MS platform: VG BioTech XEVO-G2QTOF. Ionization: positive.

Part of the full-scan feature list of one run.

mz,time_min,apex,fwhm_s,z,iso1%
97.969,0.56,4.8e1,2,-,-
381.078,0.97,1.0e3,5,1,21
68.997,1.20,6.5e1,5,-,-
130.121,1.21,1.5e2,2,-,-
130.126,1.23,5.4e1,8,-,-
84.082,1.24,5.8e1,3,-,-
132.138,1.28,5.0e2,3,1,8
129.018,1.43,4.2e1,4,-,-
68.997,1.48,5.5e1,7,-,-
130.052,1.49,3.6e1,7,-,-
84.045,1.53,7.4e1,2,-,-
93.070,1.79,2.6e2,6,-,-
122.072,1.79,1.6e2,3,-,-
91.050,1.81,6.6e1,4,-,-
121.064,1.81,1.9e3,4,1,9
103.053,1.81,2.9e2,4,-,-
91.054,1.81,2.2e2,3,-,-
94.072,1.81,3.7e1,6,-,-
77.038,1.82,1.4e2,3,-,-
202.180,1.92,7.6e2,2,-,-
142.121,1.92,9.6e1,3,-,-
151.076,2.05,1.3e3,4,-,-
91.052,2.05,3.3e2,4,-,-
119.048,2.05,3.6e2,4,-,-
107.048,2.19,1.9e2,5,-,-
72.080,2.20,8.3e2,4,-,-
251.139,2.20,8.3e3,4,1,18
163.038,2.20,7.4e3,4,1,12
145.028,2.20,1.8e3,4,-,-
89.107,2.20,1.5e3,4,1,9
234.112,2.20,1.4e3,4,-,-
117.033,2.20,1.2e3,4,1,10
89.038,2.20,6.8e2,3,-,-
135.043,2.21,1.5e3,3,1,13
98.059,2.21,3.9e1,2,-,-
232.099,2.21,3.1e1,3,-,-
115.086,2.22,1.0e2,4,-,-
115.093,2.22,6.9e1,3,-,-
107.052,2.24,9.2e1,3,-,-
146.036,2.24,4.0e1,2,-,-
179.019,2.34,5.7e1,2,-,-
214.085,2.36,1.5e2,3,-,-
84.044,2.36,2.6e2,3,-,-
89.038,2.40,7.1e2,5,-,-
115.088,2.40,1.5e2,4,-,-
90.041,2.40,1.3e2,4,-,-
163.038,2.43,1.2e4,4,1,11
251.138,2.43,1.2e4,4,1,15
234.112,2.43,3.0e3,5,1,15
145.028,2.43,2.7e3,4,1,11
135.043,2.43,2.2e3,4,-,-
117.033,2.43,1.7e3,4,1,13
89.107,2.43,1.6e3,4,1,10
72.081,2.43,8.2e2,5,-,-
107.052,2.45,1.1e2,4,-,-
145.032,2.48,1.0e2,1,-,-
89.107,2.66,3.3e2,5,-,-
248.124,2.66,2.9e2,5,-,-
177.054,2.69,3.3e3,4,1,9
145.028,2.69,1.5e3,6,-,-
117.033,2.69,5.5e2,7,-,-
89.037,2.69,1.9e2,3,-,-
72.082,2.70,1.1e2,4,-,-
149.063,2.87,2.2e2,5,-,-
177.054,2.88,3.5e3,4,1,11
265.155,2.88,2.9e3,4,-,-
145.028,2.88,2.2e3,4,-,-
117.034,2.88,6.6e2,6,-,-
248.129,2.88,4.9e2,3,-,-
134.035,2.88,1.6e2,2,-,-
89.038,2.89,2.8e2,3,-,-
89.107,2.90,1.3e2,4,-,-
595.261,3.00,2.4e2,2,-,-
164.046,3.05,3.1e2,5,-,-
79.054,3.05,1.0e2,3,-,-
90.045,3.08,6.0e1,6,-,-
145.028,3.09,2.5e3,5,1,14
135.043,3.09,1.7e3,5,1,9
117.033,3.09,1.3e3,5,1,3
89.038,3.09,1.1e3,5,1,8
77.040,3.09,7.1e1,7,-,-
163.038,3.10,5.6e3,5,1,10
107.050,3.10,2.0e2,5,-,-
118.035,3.11,1.4e2,6,-,-
220.099,3.30,2.8e2,3,-,-
470.230,3.33,5.7e2,5,1,44
135.044,3.38,7.0e2,3,-,-
163.039,3.39,2.3e3,4,-,-
145.028,3.39,7.8e2,2,-,-
89.039,3.39,5.2e2,2,-,-
240.159,3.46,4.5e3,4,1,17
140.107,3.46,2.2e3,4,1,8
112.075,3.46,7.6e2,5,-,-
96.082,3.46,5.1e2,4,-,-
94.064,3.46,1.5e2,4,-,-
96.078,3.48,2.6e2,4,-,-
83.048,3.48,1.0e2,4,-,-
235.181,3.53,1.4e3,2,-,-
236.180,3.54,1.7e2,4,-,-
666.225,3.64,4.4e2,3,1,23
649.224,3.64,1.3e2,1,-,-
648.213,3.65,2.2e2,3,-,-
509.183,3.67,7.5e1,4,-,-
131.049,3.74,2.7e2,2,-,-
224.164,3.81,3.7e3,3,1,14
124.112,3.81,1.3e3,3,1,10
93.069,3.81,4.7e2,3,-,-
91.053,3.81,7.4e1,3,-,-
173.098,3.87,1.7e2,4,-,-
474.162,3.87,1.2e2,4,-,-
145.069,3.87,6.2e1,6,-,-
123.045,3.87,4.5e1,4,-,-
648.212,3.87,2.1e4,5,1,36
630.202,3.87,1.0e4,5,1,34
509.180,3.87,4.4e3,5,-,-
491.171,3.87,1.6e3,5,1,25
122.027,3.87,7.8e2,5,-,-
147.080,3.87,3.2e2,4,-,-
171.080,3.87,2.8e2,4,-,-
417.178,3.87,2.8e1,6,-,-
199.076,3.89,1.2e2,6,-,-
493.193,3.90,5.3e1,5,-,-
177.055,3.99,7.1e2,4,-,-
145.027,4.00,3.3e2,4,-,-
777.257,4.04,3.8e3,2,-,-
122.026,4.04,7.5e1,2,-,-
153.015,4.08,1.2e2,6,-,-
451.099,4.17,6.2e1,2,-,-
630.174,4.41,4.0e1,4,-,-
509.182,4.41,8.0e2,4,1,39
528.190,4.41,7.8e1,3,-,-
648.213,4.42,5.9e3,3,1,36
527.199,4.42,7.5e1,3,-,-
122.028,4.43,4.7e2,3,-,-
401.181,4.43,3.7e1,2,-,-
651.198,4.44,1.2e2,4,-,-
612.198,4.44,1.0e2,2,-,-
447.158,4.45,2.9e1,3,-,-
650.232,4.46,2.7e2,5,-,-
492.179,4.46,1.2e2,9,-,-
511.191,4.46,5.8e1,8,-,-
630.201,4.51,8.0e2,7,-,-
632.195,4.52,1.8e2,3,-,-
463.186,4.53,9.4e1,4,-,-
648.212,4.55,3.5e3,4,1,31
481.187,4.55,1.2e2,10,-,-
631.195,4.65,2.1e2,3,-,-
493.199,4.65,1.8e2,4,-,-
511.195,4.65,1.5e2,2,-,-
632.217,4.66,5.0e3,3,1,38
122.027,4.66,5.4e2,3,-,-
493.186,4.66,5.3e2,2,-,-
614.213,4.66,2.9e2,3,-,-
467.186,4.66,4.4e1,2,-,-
481.186,4.78,7.4e2,3,-,-
463.176,4.78,3.7e2,5,-,-
648.213,4.79,1.7e4,3,1,35
509.181,4.79,3.0e3,11,1,28
527.192,4.79,2.5e3,5,1,18
122.027,4.79,1.9e3,3,-,-
491.165,4.79,6.9e2,5,1,23
499.200,4.79,5.7e2,5,-,-
463.165,4.79,1.9e2,7,-,-
159.080,4.79,1.2e2,4,-,-
445.153,4.79,9.5e1,5,-,-
273.121,4.79,3.6e1,4,-,-
417.170,4.80,1.1e2,4,-,-
465.156,4.82,8.1e1,5,-,-
492.159,4.82,5.6e1,6,-,-
145.063,4.83,5.2e1,4,-,-
510.193,4.84,4.3e2,4,-,-
147.079,4.84,1.1e2,6,-,-
648.212,4.88,1.3e4,5,-,-
650.210,4.88,2.2e3,7,-,-
463.182,4.88,2.5e2,7,-,-
584.191,4.88,9.3e1,4,-,-
481.221,4.88,8.9e1,5,-,-
419.143,4.88,4.1e1,8,-,-
122.027,4.89,1.7e3,4,-,-
630.203,4.89,1.5e3,4,1,48
485.175,4.89,2.4e2,3,-,-
632.189,4.89,8.6e1,8,-,-
187.076,4.89,6.0e1,5,-,-
443.163,4.91,5.3e1,2,-,-
620.247,4.97,4.3e2,3,-,-
509.176,5.03,2.7e2,5,-,-
607.137,5.03,2.5e2,5,-,-
527.198,5.06,1.0e2,3,-,-
634.222,5.10,9.2e2,5,1,21
632.218,5.11,8.8e3,4,-,-
122.026,5.11,1.2e3,3,-,-
493.190,5.11,1.0e3,5,1,29
483.203,5.11,7.1e2,5,-,-
494.167,5.11,9.6e1,6,-,-
511.212,5.14,1.4e2,7,-,-
511.187,5.14,1.3e2,7,-,-
171.079,5.21,1.2e2,5,-,-
512.195,5.22,6.4e1,7,-,-
131.083,5.26,8.8e1,7,-,-
197.098,5.26,6.2e1,7,-,-
591.155,5.28,8.2e2,6,-,-
493.187,5.28,5.4e2,7,-,-
475.177,5.28,2.1e2,7,-,-
143.085,5.28,4.2e1,8,-,-
451.175,5.32,1.5e2,5,-,-
527.193,5.42,2.1e3,8,-,-
509.181,5.42,7.0e2,7,-,-
451.133,5.43,6.9e1,8,-,-
473.147,5.45,4.5e1,7,-,-
528.197,5.46,6.5e2,8,-,-
429.164,5.46,3.5e1,9,-,-
481.183,5.49,3.0e2,8,1,44
485.185,5.49,9.4e1,7,-,-
463.168,5.49,8.0e1,6,-,-
529.198,5.52,1.5e2,7,-,-
510.175,5.52,6.7e1,5,-,-
491.162,5.54,1.3e2,2,-,-
492.185,5.54,9.6e1,4,-,-
674.229,5.62,7.4e2,3,1,31
164.037,5.62,3.2e2,3,-,-
493.182,5.62,2.1e2,3,-,-
494.200,5.62,8.0e1,3,-,-
494.179,5.65,6.0e1,3,-,-
463.173,5.68,2.8e2,3,-,-
481.181,5.68,1.4e2,3,-,-
492.187,5.68,5.7e1,3,-,-
147.083,5.69,8.8e1,1,-,-
509.182,5.70,7.4e2,4,-,-
492.171,5.70,9.8e1,2,-,-
447.175,5.70,5.7e1,2,-,-
133.068,5.70,5.0e1,3,-,-
510.192,5.71,1.7e2,4,-,-
173.099,5.71,3.7e1,5,-,-
493.171,5.81,1.3e2,5,-,-
447.188,5.81,8.9e1,3,-,-
591.167,5.81,7.0e1,5,-,-
609.161,5.82,6.6e2,5,-,-
511.198,5.82,1.7e2,6,-,-
465.174,5.82,7.5e1,5,-,-
484.208,5.84,4.3e2,10,-,-
465.192,5.84,2.3e2,8,1,29
493.192,5.85,2.5e2,4,-,-
511.204,5.88,1.9e2,5,-,-
475.175,5.92,3.9e1,6,-,-
509.177,6.03,4.6e2,4,1,33
491.181,6.04,2.9e2,3,-,-
497.232,6.08,1.7e2,2,-,-
498.242,6.08,5.7e1,2,-,-
623.209,6.09,1.5e2,1,-,-
497.223,6.10,9.5e1,2,-,-
625.208,6.10,4.1e1,2,-,-
622.204,6.10,6.9e1,2,-,-
497.251,6.10,5.0e1,2,-,-
624.196,6.10,7.3e1,1,-,-
525.214,6.10,4.4e1,3,-,-
169.080,6.11,5.7e1,2,-,-
623.198,6.12,1.7e2,4,-,-
497.230,6.13,9.8e1,1,-,-
525.227,6.13,6.6e1,4,-,-
497.243,6.14,9.4e1,2,-,-
325.111,6.14,4.1e1,1,-,-
512.203,6.23,2.7e2,1,-,-
674.227,6.24,2.5e3,3,1,48
493.187,6.24,4.5e2,2,1,33
166.036,6.24,4.2e1,1,-,-
165.037,6.24,3.7e1,2,-,-
475.181,6.24,1.0e2,1,-,-
677.240,6.24,5.2e1,2,-,-
511.194,6.24,9.8e2,2,1,24
493.179,6.24,5.5e2,2,-,-
122.030,6.24,1.0e2,2,-,-
122.025,6.25,1.3e2,2,-,-
632.205,6.25,1.2e2,2,-,-
476.184,6.26,4.9e1,1,-,-
677.230,6.26,1.4e2,1,-,-
676.188,6.26,5.7e1,2,-,-
164.037,6.27,4.0e2,3,-,-
475.187,6.27,2.5e1,2,-,-
676.249,6.29,2.3e1,1,-,-
509.179,6.33,4.5e2,3,-,-
509.168,6.35,3.5e2,2,-,-
511.180,6.42,1.2e2,4,-,-
674.232,6.42,3.1e2,1,-,-
674.207,6.43,2.0e2,1,-,-
483.193,6.43,1.5e2,1,-,-
122.026,6.43,7.7e1,2,-,-
494.201,6.43,5.1e1,2,-,-
429.163,6.43,5.0e1,1,-,-
511.201,6.43,1.4e2,3,-,-
675.223,6.43,9.5e1,2,-,-
483.210,6.44,8.3e1,2,-,-
494.185,6.44,3.7e1,3,-,-
475.184,6.44,3.3e1,2,-,-
164.035,6.46,1.2e2,3,-,-
493.187,6.59,1.3e2,6,-,-
492.182,6.59,1.2e2,5,-,-
510.177,6.60,4.9e2,2,-,-
527.191,6.60,3.8e3,5,1,44
509.181,6.60,2.3e3,5,1,26
491.168,6.60,6.6e2,5,-,-
492.166,6.60,1.7e2,5,-,-
171.083,6.60,1.5e2,5,-,-
437.161,6.60,9.0e1,4,-,-
473.164,6.62,1.5e2,5,-,-
171.075,6.62,8.0e1,6,-,-
237.090,6.65,5.0e1,4,-,-
491.181,6.67,1.4e2,3,-,-
429.170,7.69,1.8e2,5,-,-
155.080,7.69,1.2e2,2,-,-
369.141,7.69,8.4e1,3,-,-
147.079,7.69,3.8e1,4,-,-
326.141,7.69,2.8e1,4,-,-
493.186,7.70,2.7e3,5,-,-
171.084,7.70,1.2e2,4,-,-
225.093,7.70,9.3e1,2,-,-
157.063,7.70,4.8e1,4,-,-
448.190,7.70,3.9e1,5,-,-
511.197,7.71,4.3e3,5,1,36
451.176,7.71,4.5e2,4,1,21
155.086,7.71,1.5e2,2,-,-
171.080,7.71,1.5e2,4,-,-
131.087,7.71,5.9e1,4,-,-
475.173,7.72,4.8e2,5,-,-
175.080,7.72,2.7e1,3,-,-
201.090,7.73,6.0e1,5,-,-
385.180,7.73,5.2e1,3,-,-
225.088,7.73,4.0e1,2,-,-
514.193,7.73,3.8e1,3,-,-
145.065,7.73,3.5e1,7,-,-
343.175,7.73,3.5e1,4,-,-
475.165,7.76,1.9e2,3,-,-
109.102,10.92,4.5e1,4,-,-
623.252,11.09,2.4e2,6,-,-
501.232,11.09,9.3e1,2,-,-
621.271,11.10,8.5e3,3,1,42
533.257,11.10,3.4e2,3,-,-
475.212,11.10,2.3e2,2,-,-
487.206,11.10,7.6e1,2,-,-
529.230,11.10,4.4e1,2,-,-
561.248,11.10,1.2e3,3,1,35
447.219,11.10,1.4e2,5,-,-
473.203,11.11,9.4e1,3,-,-
459.217,11.17,4.0e1,4,-,-
460.218,11.18,1.9e2,4,-,-
533.256,11.18,8.3e2,2,1,32
461.231,11.18,9.6e1,2,-,-
519.258,11.19,2.6e1,4,-,-
592.257,11.21,2.3e2,2,-,-
533.273,11.22,9.7e1,2,-,-
461.224,11.38,4.0e2,4,-,-
607.294,11.39,2.1e4,4,1,45
547.271,11.39,3.6e3,4,1,31
461.240,11.39,6.8e2,4,1,23
460.228,11.39,4.8e2,3,-,-
433.231,11.39,2.0e2,4,-,-
505.213,11.39,5.2e1,7,-,-
549.293,11.39,4.5e1,6,-,-
606.281,11.40,2.8e2,6,-,-
459.213,11.40,2.1e2,6,-,-
608.235,11.40,1.2e2,4,-,-
519.239,11.40,8.6e1,5,-,-
519.221,11.40,3.4e1,5,-,-
606.298,11.43,1.4e2,5,-,-
147.930,11.70,1.7e2,6,-,-
108.904,11.72,5.5e1,2,-,-
147.932,11.77,1.2e2,4,-,-
338.341,11.87,7.6e2,4,-,-
121.097,11.88,2.4e1,2,-,-
339.350,11.88,1.2e2,3,-,-
321.314,11.89,1.2e2,3,-,-
149.930,11.99,1.3e2,4,-,-
149.935,12.03,9.0e1,2,-,-
147.934,12.15,9.4e1,5,-,-
106.903,12.17,4.2e1,2,-,-
149.929,12.21,1.5e2,8,-,-
147.930,12.22,1.8e2,9,-,-
108.905,12.30,8.7e1,2,-,-
149.932,12.31,1.5e2,7,-,-
106.905,12.39,6.2e1,6,-,-
149.930,12.58,2.0e2,4,-,-
147.928,12.61,1.2e2,4,-,-
108.903,12.68,5.7e1,8,-,-
147.928,12.75,1.2e2,4,-,-
106.900,12.75,3.6e1,5,-,-
97.970,13.21,6.3e1,8,-,-
97.967,13.67,3.8e1,4,-,-
97.965,14.92,3.1e1,6,-,-
